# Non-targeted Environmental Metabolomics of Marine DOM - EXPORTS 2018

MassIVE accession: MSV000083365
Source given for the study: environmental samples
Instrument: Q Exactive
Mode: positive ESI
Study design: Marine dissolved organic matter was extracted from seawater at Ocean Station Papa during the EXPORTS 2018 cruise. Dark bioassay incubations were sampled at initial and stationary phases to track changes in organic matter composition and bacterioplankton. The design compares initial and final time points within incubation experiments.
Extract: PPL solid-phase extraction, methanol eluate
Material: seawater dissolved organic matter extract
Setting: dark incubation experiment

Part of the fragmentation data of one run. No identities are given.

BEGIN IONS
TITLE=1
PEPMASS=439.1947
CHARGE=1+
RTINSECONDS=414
131.0705 8
381.1886 209
421.1455 8
421.2774 8
439.1946 999
END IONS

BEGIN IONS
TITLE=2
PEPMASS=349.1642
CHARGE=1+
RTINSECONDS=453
107.0856 80
119.0855 75
123.0804 88
229.1229 79
257.1542 75
271.1329 92
285.1487 123
285.1848 85
303.1590 124
313.1438 76
313.1799 100
331.1533 179
331.1903 175
349.1626 999
END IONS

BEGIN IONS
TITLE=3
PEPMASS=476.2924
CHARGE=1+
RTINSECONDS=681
291.0781 316
347.1408 399
403.2034 999
459.2658 410
END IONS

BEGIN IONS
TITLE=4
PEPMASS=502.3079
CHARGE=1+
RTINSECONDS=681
291.0781 261
347.1408 390
403.2035 999
459.2660 384
END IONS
